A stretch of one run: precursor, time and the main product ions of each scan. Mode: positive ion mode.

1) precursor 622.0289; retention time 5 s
[
622.031(100%)
540.008(35%)
477.992(16%)
558.016(14%)
393.972(12%)
475.994(11%)
455.989(11%)
413.977(8%)
331.955(7%)
415.973(7%)
351.961(5%)
289.942(4%)
541.014(4%)
457.985(3%)
287.950(3%)
269.938(3%)
373.966(3%)
353.959(3%)
]

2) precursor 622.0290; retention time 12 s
[
622.029(100%)
540.005(28%)
477.988(15%)
393.970(10%)
558.016(10%)
475.993(8%)
455.987(8%)
413.976(6%)
415.972(5%)
331.955(5%)
351.960(4%)
541.008(3%)
289.944(3%)
457.981(2%)
353.955(2%)
333.950(2%)
373.965(2%)
290.927(2%)
]

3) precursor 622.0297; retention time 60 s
[
622.028(100%)
540.006(23%)
477.990(10%)
558.017(9%)
393.971(6%)
475.993(6%)
455.986(5%)
413.976(5%)
415.971(4%)
541.008(3%)
331.954(3%)
351.960(2%)
289.944(2%)
457.981(2%)
269.937(1%)
333.949(1%)
353.954(1%)
478.986(1%)
]

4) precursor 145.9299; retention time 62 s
[
118.065(100%)
104.049(66%)
117.054(59%)
128.053(48%)
105.050(36%)
144.029(36%)
119.068(33%)
130.025(30%)
115.050(28%)
119.040(28%)
]

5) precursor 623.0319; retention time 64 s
[
540.006(100%)
623.032(98%)
477.989(40%)
558.017(31%)
475.994(21%)
393.971(20%)
455.987(18%)
415.974(17%)
413.976(13%)
541.010(13%)
331.954(12%)
351.961(7%)
289.944(7%)
457.984(5%)
353.955(5%)
478.988(5%)
373.964(5%)
391.975(4%)
]

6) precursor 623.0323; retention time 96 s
[
540.006(100%)
623.032(90%)
477.989(38%)
558.017(33%)
393.970(22%)
475.994(20%)
455.988(20%)
413.977(15%)
415.973(13%)
541.007(12%)
331.954(10%)
351.959(8%)
289.944(6%)
457.982(6%)
353.957(5%)
478.989(4%)
287.947(4%)
290.928(4%)
]

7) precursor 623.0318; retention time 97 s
[
540.006(100%)
623.031(95%)
477.989(43%)
558.017(34%)
475.995(24%)
393.971(23%)
455.987(20%)
413.977(17%)
415.972(15%)
331.955(14%)
541.009(12%)
351.962(9%)
457.984(7%)
289.942(7%)
329.958(5%)
373.965(5%)
478.988(4%)
559.017(4%)
]

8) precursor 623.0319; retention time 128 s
[
540.006(100%)
623.032(95%)
477.989(44%)
558.016(33%)
475.993(23%)
393.971(23%)
455.987(22%)
413.977(17%)
415.972(15%)
331.953(12%)
541.009(11%)
351.959(10%)
289.943(7%)
457.984(7%)
478.989(5%)
290.927(5%)
559.021(5%)
373.965(4%)
]

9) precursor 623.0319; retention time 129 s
[
540.005(100%)
623.031(98%)
477.989(40%)
558.015(34%)
475.993(23%)
393.970(23%)
455.986(22%)
413.977(14%)
415.973(14%)
541.009(13%)
331.955(13%)
351.960(8%)
457.983(7%)
289.943(6%)
353.956(6%)
333.949(5%)
287.947(5%)
269.937(5%)
]

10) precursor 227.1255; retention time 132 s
[
227.125(100%)
225.112(16%)
109.065(15%)
107.086(12%)
217.039(12%)
119.081(11%)
123.093(10%)
185.126(9%)
165.018(9%)
138.091(9%)
181.074(9%)
112.037(9%)
147.049(8%)
123.077(8%)
147.082(8%)
165.085(8%)
184.078(8%)
140.108(7%)
]

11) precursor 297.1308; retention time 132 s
[
297.133(100%)
295.117(14%)
281.129(11%)
279.124(11%)
257.243(10%)
189.091(10%)
165.017(7%)
143.084(7%)
153.097(7%)
185.094(7%)
191.061(7%)
219.142(7%)
235.141(6%)
261.105(6%)
165.091(6%)
233.122(6%)
239.093(6%)
250.109(6%)
]

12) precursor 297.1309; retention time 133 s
[
297.128(100%)
281.137(32%)
175.077(24%)
279.126(23%)
295.112(22%)
136.076(20%)
177.093(19%)
211.091(17%)
120.079(16%)
148.105(16%)
205.078(14%)
203.141(14%)
135.081(12%)
181.124(12%)
189.094(12%)
241.105(12%)
216.106(12%)
139.075(11%)
]

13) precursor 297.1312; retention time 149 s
[
297.130(100%)
295.111(27%)
175.075(17%)
147.083(17%)
151.038(17%)
175.115(14%)
113.061(14%)
173.092(14%)
279.120(13%)
193.051(13%)
119.050(13%)
217.125(12%)
295.083(12%)
136.076(12%)
157.107(11%)
247.092(11%)
135.080(11%)
195.087(11%)
]

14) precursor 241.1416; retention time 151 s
[
241.142(100%)
123.082(21%)
135.081(17%)
196.169(15%)
207.105(14%)
139.113(14%)
137.091(13%)
179.105(13%)
121.100(13%)
197.080(13%)
112.087(13%)
149.061(12%)
165.015(12%)
179.069(12%)
105.071(11%)
175.077(11%)
151.071(10%)
119.087(10%)
]

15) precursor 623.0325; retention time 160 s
[
540.005(100%)
623.031(86%)
477.989(39%)
558.016(31%)
393.970(25%)
475.993(24%)
455.987(21%)
413.976(16%)
415.973(15%)
331.954(12%)
541.009(12%)
351.960(10%)
289.942(7%)
457.984(6%)
478.988(5%)
353.956(5%)
290.929(5%)
373.962(5%)
]

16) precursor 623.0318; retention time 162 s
[
540.005(100%)
623.031(92%)
477.989(41%)
558.016(34%)
393.970(24%)
475.993(23%)
455.987(19%)
413.975(14%)
415.973(14%)
331.954(12%)
541.008(11%)
351.960(9%)
457.983(7%)
289.942(7%)
478.989(5%)
353.956(5%)
373.965(4%)
287.948(4%)
]

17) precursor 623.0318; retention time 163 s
[
623.031(100%)
540.005(99%)
477.989(40%)
558.016(32%)
475.993(24%)
455.987(22%)
393.970(22%)
415.972(15%)
413.977(14%)
541.009(13%)
331.954(11%)
351.959(9%)
457.982(7%)
289.943(7%)
353.955(6%)
269.937(5%)
395.965(5%)
478.990(5%)
]

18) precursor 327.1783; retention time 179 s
[
327.176(100%)
325.162(93%)
265.177(17%)
307.150(17%)
193.086(11%)
223.140(10%)
173.095(10%)
151.075(10%)
201.121(10%)
119.087(9%)
291.139(9%)
263.164(9%)
145.102(8%)
203.143(8%)
309.163(8%)
281.135(8%)
310.181(8%)
147.080(8%)
]

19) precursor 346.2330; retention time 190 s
[
173.130(100%)
167.104(88%)
147.119(76%)
185.163(66%)
231.142(59%)
133.101(59%)
187.147(58%)
146.117(57%)
109.099(54%)
157.100(54%)
247.167(54%)
119.082(53%)
185.113(52%)
143.085(48%)
191.107(45%)
149.098(45%)
139.073(44%)
95.089(44%)
]

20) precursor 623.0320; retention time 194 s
[
540.005(100%)
623.031(93%)
477.989(35%)
558.016(34%)
475.993(23%)
393.970(21%)
455.987(21%)
415.973(16%)
413.977(14%)
541.008(12%)
331.953(10%)
351.960(9%)
457.983(7%)
289.945(5%)
478.987(5%)
325.197(4%)
125.991(4%)
329.958(4%)
]

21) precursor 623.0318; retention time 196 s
[
623.032(100%)
540.006(96%)
477.989(42%)
558.015(33%)
475.993(24%)
393.970(23%)
455.987(21%)
413.976(14%)
415.970(12%)
541.005(11%)
351.961(10%)
331.953(10%)
289.943(6%)
457.983(6%)
333.948(4%)
353.954(4%)
395.964(4%)
478.985(4%)
]

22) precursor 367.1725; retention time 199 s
[
367.169(100%)
365.196(30%)
365.161(27%)
137.048(27%)
275.138(20%)
351.174(19%)
205.121(17%)
321.168(16%)
147.113(15%)
107.086(14%)
305.174(14%)
349.190(13%)
163.113(13%)
109.067(13%)
149.098(13%)
195.105(13%)
191.111(12%)
185.129(12%)
]

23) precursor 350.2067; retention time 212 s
[
199.146(100%)
143.117(96%)
147.083(95%)
133.099(79%)
169.100(73%)
120.083(70%)
183.118(66%)
121.103(64%)
143.087(61%)
205.129(59%)
333.131(58%)
137.099(53%)
181.085(52%)
177.092(51%)
285.183(49%)
334.234(45%)
287.166(45%)
247.134(44%)
]

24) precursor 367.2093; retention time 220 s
[
367.207(100%)
365.195(81%)
365.154(38%)
135.116(25%)
163.115(25%)
169.086(22%)
171.119(21%)
183.100(21%)
145.102(20%)
245.150(19%)
165.090(19%)
321.174(19%)
137.094(18%)
223.149(18%)
107.088(18%)
182.080(17%)
175.148(17%)
209.090(17%)
]

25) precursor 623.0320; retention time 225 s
[
540.006(100%)
623.031(90%)
477.989(37%)
558.017(32%)
475.994(24%)
393.971(23%)
455.987(21%)
413.977(15%)
415.973(14%)
541.008(13%)
331.954(12%)
351.959(9%)
289.944(7%)
457.984(6%)
395.967(5%)
353.956(5%)
478.991(5%)
333.948(5%)
]

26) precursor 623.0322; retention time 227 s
[
540.005(100%)
623.031(96%)
477.988(42%)
558.016(35%)
475.994(25%)
455.986(23%)
393.971(22%)
415.972(14%)
413.976(12%)
541.007(11%)
331.954(10%)
351.960(9%)
289.943(9%)
287.947(6%)
457.985(6%)
291.939(5%)
353.954(5%)
395.966(5%)
]

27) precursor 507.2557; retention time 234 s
[
507.258(100%)
505.238(43%)
222.111(30%)
189.124(29%)
133.104(28%)
191.106(27%)
201.124(26%)
135.117(23%)
209.128(20%)
145.099(20%)
225.128(19%)
161.133(19%)
203.143(18%)
151.075(18%)
107.085(17%)
157.105(17%)
489.240(17%)
269.149(17%)
]

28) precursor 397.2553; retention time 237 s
[
397.252(100%)
395.240(46%)
335.255(34%)
337.271(18%)
395.206(16%)
157.102(11%)
377.191(9%)
119.087(9%)
225.126(9%)
125.059(9%)
187.109(9%)
377.220(8%)
223.147(8%)
361.237(8%)
105.067(8%)
336.260(8%)
161.134(7%)
338.277(7%)
]

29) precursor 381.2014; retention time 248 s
[
222.112(100%)
166.050(24%)
223.116(13%)
204.102(6%)
180.064(4%)
154.049(3%)
136.040(2%)
]

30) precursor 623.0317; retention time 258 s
[
540.006(100%)
623.032(97%)
477.990(42%)
558.018(32%)
475.993(23%)
393.971(22%)
455.987(19%)
413.977(16%)
415.973(13%)
331.955(12%)
541.010(12%)
351.961(9%)
289.943(7%)
457.986(6%)
478.991(5%)
353.956(5%)
287.950(4%)
291.938(4%)
]

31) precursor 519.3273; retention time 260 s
[
517.308(100%)
517.282(81%)
147.117(79%)
199.112(75%)
190.047(72%)
231.139(66%)
137.095(63%)
189.130(63%)
187.150(62%)
159.117(60%)
159.080(60%)
219.142(60%)
95.087(58%)
161.096(57%)
245.154(55%)
295.168(54%)
109.097(54%)
499.304(53%)
]

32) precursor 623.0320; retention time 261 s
[
540.006(100%)
623.032(98%)
477.989(39%)
558.017(33%)
475.993(24%)
393.970(23%)
455.988(21%)
415.972(16%)
413.976(16%)
331.954(13%)
541.009(13%)
351.959(9%)
289.943(7%)
457.984(7%)
353.955(5%)
395.966(5%)
291.939(5%)
269.936(5%)
]

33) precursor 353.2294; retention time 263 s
[
353.230(100%)
213.064(18%)
351.212(17%)
161.096(13%)
147.113(11%)
137.062(11%)
173.133(10%)
131.086(10%)
95.052(10%)
105.069(8%)
177.097(8%)
109.096(7%)
147.081(7%)
203.104(7%)
187.113(7%)
319.192(7%)
241.057(7%)
133.098(7%)
]

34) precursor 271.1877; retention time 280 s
[
271.188(100%)
109.100(12%)
109.064(10%)
241.137(9%)
107.083(7%)
219.023(7%)
145.101(7%)
181.091(7%)
149.097(6%)
96.090(5%)
136.035(5%)
209.216(5%)
230.103(5%)
126.100(5%)
160.084(5%)
216.151(5%)
201.132(5%)
213.041(5%)
]

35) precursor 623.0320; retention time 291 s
[
540.006(100%)
623.032(93%)
477.989(39%)
558.017(34%)
393.971(24%)
475.993(21%)
455.987(17%)
413.977(13%)
415.972(12%)
541.010(12%)
331.954(10%)
351.959(9%)
457.983(6%)
289.943(6%)
478.985(5%)
353.955(5%)
287.948(5%)
329.959(4%)
]

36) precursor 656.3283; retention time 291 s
[
288.181(100%)
656.327(37%)
270.171(22%)
289.182(22%)
160.062(15%)
456.223(8%)
136.061(6%)
271.178(6%)
178.072(5%)
159.118(5%)
173.130(5%)
107.086(5%)
177.162(5%)
255.160(4%)
653.338(4%)
309.203(4%)
193.125(4%)
108.084(4%)
]

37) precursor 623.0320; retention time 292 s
[
540.006(100%)
623.033(96%)
477.990(39%)
558.016(31%)
393.970(25%)
475.993(23%)
455.987(20%)
413.976(13%)
415.973(12%)
541.009(11%)
331.953(11%)
351.960(9%)
289.942(7%)
457.982(7%)
373.964(6%)
395.970(4%)
333.948(4%)
353.956(4%)
]

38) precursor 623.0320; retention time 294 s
[
623.032(100%)
540.005(98%)
477.989(38%)
558.016(35%)
393.970(24%)
475.993(22%)
455.986(19%)
413.976(15%)
415.972(14%)
331.953(12%)
541.008(12%)
351.959(9%)
289.943(7%)
457.984(6%)
269.936(5%)
333.949(4%)
353.953(4%)
373.963(4%)
]

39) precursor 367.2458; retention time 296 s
[
367.247(100%)
365.231(14%)
161.132(11%)
147.118(9%)
133.099(9%)
125.095(9%)
215.147(9%)
207.102(8%)
347.258(8%)
149.133(8%)
158.103(7%)
168.078(7%)
329.211(7%)
365.187(7%)
170.080(7%)
147.996(7%)
111.043(7%)
157.103(7%)
]

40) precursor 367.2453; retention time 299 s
[
367.245(100%)
351.248(24%)
161.096(14%)
365.194(12%)
145.106(12%)
187.153(10%)
205.051(9%)
208.089(9%)
323.263(9%)
227.142(9%)
365.220(9%)
189.163(8%)
109.067(8%)
244.062(8%)
177.129(8%)
365.266(8%)
97.067(7%)
150.137(7%)
]

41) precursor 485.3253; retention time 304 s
[
233.154(100%)
147.118(97%)
133.104(94%)
135.117(86%)
189.163(81%)
171.117(80%)
121.100(78%)
175.144(74%)
469.333(72%)
441.337(69%)
119.084(65%)
201.131(64%)
177.089(62%)
95.087(62%)
149.134(52%)
159.119(52%)
163.110(51%)
173.131(50%)
]

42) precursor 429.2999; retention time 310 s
[
133.103(100%)
159.119(97%)
205.122(84%)
145.102(82%)
161.134(78%)
107.085(75%)
105.072(64%)
123.118(64%)
375.274(63%)
149.131(60%)
203.140(56%)
118.083(55%)
169.097(54%)
177.161(54%)
245.159(53%)
152.077(53%)
414.321(52%)
121.103(51%)
]

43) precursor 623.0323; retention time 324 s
[
623.031(100%)
540.006(98%)
477.989(36%)
558.016(33%)
393.970(22%)
475.993(19%)
455.988(18%)
413.976(12%)
415.972(10%)
541.008(9%)
331.953(9%)
351.961(7%)
289.944(5%)
457.982(5%)
478.986(5%)
353.956(4%)
287.946(4%)
329.959(4%)
]

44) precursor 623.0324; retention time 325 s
[
540.006(100%)
623.031(94%)
477.988(37%)
558.015(31%)
475.994(21%)
455.988(21%)
393.971(21%)
415.974(14%)
413.977(14%)
331.953(13%)
541.009(11%)
562.258(10%)
240.175(8%)
351.961(8%)
289.943(6%)
502.241(5%)
457.985(5%)
269.936(5%)
]

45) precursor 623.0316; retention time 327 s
[
540.006(100%)
623.032(94%)
477.990(40%)
558.017(34%)
393.971(23%)
475.994(22%)
455.987(18%)
415.972(16%)
413.978(14%)
541.008(13%)
331.954(9%)
562.263(9%)
351.959(8%)
457.983(7%)
240.175(7%)
289.944(6%)
291.939(5%)
478.983(5%)
]

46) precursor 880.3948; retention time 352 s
[
880.392(100%)
820.369(38%)
821.372(13%)
760.352(12%)
184.072(11%)
378.242(10%)
700.330(9%)
335.217(8%)
640.312(7%)
761.354(7%)
318.220(7%)
379.236(6%)
580.296(6%)
438.268(5%)
520.275(4%)
173.120(4%)
149.097(3%)
567.324(3%)
]

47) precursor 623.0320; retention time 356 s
[
540.006(100%)
623.032(92%)
477.990(42%)
558.017(33%)
393.969(24%)
455.988(23%)
475.994(22%)
415.973(17%)
413.978(15%)
541.009(14%)
331.954(12%)
351.959(9%)
289.943(7%)
457.984(6%)
291.939(5%)
373.964(5%)
333.950(5%)
287.948(4%)
]

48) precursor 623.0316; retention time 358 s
[
540.005(100%)
623.031(95%)
477.988(37%)
558.016(34%)
475.993(24%)
393.969(23%)
455.988(21%)
415.974(15%)
413.977(15%)
541.008(15%)
331.953(13%)
351.960(10%)
457.983(6%)
289.944(6%)
287.948(5%)
395.966(5%)
353.955(5%)
329.958(5%)
]

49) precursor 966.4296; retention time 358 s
[
966.427(100%)
906.404(21%)
907.414(11%)
846.389(8%)
404.260(8%)
344.236(6%)
465.284(5%)
847.388(5%)
464.294(5%)
908.407(5%)
313.276(5%)
186.127(4%)
786.353(4%)
299.055(4%)
203.108(4%)
405.259(3%)
787.383(3%)
359.029(3%)
]

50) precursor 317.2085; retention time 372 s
[
317.212(100%)
121.100(12%)
199.150(7%)
154.115(7%)
145.103(6%)
173.134(6%)
131.084(6%)
301.195(6%)
125.098(6%)
109.102(5%)
181.098(5%)
149.059(5%)
315.298(5%)
276.075(5%)
119.061(5%)
129.078(5%)
187.135(5%)
203.148(5%)
]

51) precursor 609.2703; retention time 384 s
[
609.272(100%)
565.241(27%)
505.221(19%)
606.423(17%)
549.254(16%)
550.247(15%)
119.085(8%)
607.443(8%)
607.401(8%)
507.225(7%)
548.244(6%)
566.247(6%)
109.098(6%)
277.152(5%)
552.270(5%)
579.263(5%)
431.192(5%)
281.136(5%)
]

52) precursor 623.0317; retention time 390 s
[
623.032(100%)
540.005(99%)
477.988(38%)
558.015(29%)
475.993(20%)
455.987(19%)
393.971(18%)
413.976(14%)
415.972(13%)
331.955(11%)
541.007(9%)
351.962(8%)
457.982(6%)
289.944(6%)
291.939(5%)
353.957(5%)
478.992(5%)
287.949(4%)
]

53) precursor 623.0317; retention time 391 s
[
540.006(100%)
623.031(99%)
477.989(36%)
558.015(34%)
393.970(21%)
455.987(20%)
475.994(17%)
415.972(14%)
413.977(13%)
541.008(13%)
331.953(10%)
351.961(7%)
457.983(7%)
289.944(6%)
287.949(4%)
290.927(4%)
478.988(4%)
269.935(4%)
]

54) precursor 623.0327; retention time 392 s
[
623.033(100%)
540.006(93%)
477.989(37%)
558.016(29%)
475.993(20%)
455.988(18%)
393.971(17%)
413.976(12%)
541.008(11%)
415.973(11%)
331.953(9%)
351.960(6%)
289.944(6%)
478.986(6%)
457.983(5%)
204.973(4%)
290.927(4%)
291.940(4%)
]

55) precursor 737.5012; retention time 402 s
[
184.074(100%)
737.503(43%)
185.071(4%)
109.104(4%)
313.272(4%)
735.458(4%)
565.482(3%)
677.353(3%)
688.445(3%)
273.181(3%)
193.118(3%)
294.210(3%)
599.494(3%)
189.164(2%)
217.195(2%)
227.138(2%)
447.229(2%)
295.151(2%)
]

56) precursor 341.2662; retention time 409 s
[
341.267(100%)
121.103(12%)
161.129(11%)
283.265(10%)
147.119(9%)
127.077(8%)
191.181(7%)
109.102(7%)
110.104(7%)
170.103(7%)
175.145(6%)
297.147(5%)
154.124(5%)
95.085(5%)
97.099(5%)
207.176(5%)
111.120(5%)
107.082(5%)
]

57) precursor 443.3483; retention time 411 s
[
315.229(100%)
145.101(92%)
175.112(91%)
147.118(82%)
425.345(75%)
133.101(68%)
159.119(65%)
109.101(64%)
173.133(59%)
189.128(56%)
191.106(56%)
211.149(54%)
137.131(54%)
183.115(54%)
149.132(49%)
157.101(46%)
215.141(46%)
425.304(46%)
]

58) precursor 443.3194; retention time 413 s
[
197.131(100%)
175.111(83%)
123.117(71%)
145.101(64%)
107.085(62%)
171.120(62%)
297.221(60%)
185.131(60%)
187.147(56%)
149.132(53%)
159.117(53%)
119.086(53%)
109.104(50%)
177.090(50%)
163.151(49%)
147.116(48%)
215.141(47%)
189.165(43%)
]

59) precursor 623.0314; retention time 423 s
[
623.031(100%)
540.006(94%)
477.989(36%)
558.016(31%)
393.971(20%)
455.987(20%)
475.994(19%)
413.976(14%)
541.008(12%)
331.954(12%)
415.972(12%)
351.961(6%)
289.942(6%)
457.982(5%)
290.926(5%)
353.956(5%)
559.018(4%)
269.940(4%)
]

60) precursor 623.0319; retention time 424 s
[
540.005(100%)
623.031(97%)
477.990(41%)
558.016(33%)
393.971(22%)
475.993(21%)
455.987(19%)
413.977(14%)
415.971(14%)
331.954(12%)
541.007(12%)
351.961(9%)
289.944(6%)
287.948(6%)
353.956(5%)
478.987(5%)
333.947(5%)
373.962(4%)
]

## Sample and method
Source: Atta texana
MS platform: maXis
Setting: fungus garden layer A
Material: fungus garden
Extract: dichloromethane-methanol (2:1)
Method: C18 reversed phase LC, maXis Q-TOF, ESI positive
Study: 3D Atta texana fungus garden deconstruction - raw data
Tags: Atta texana, Fungus-growing Atta texana
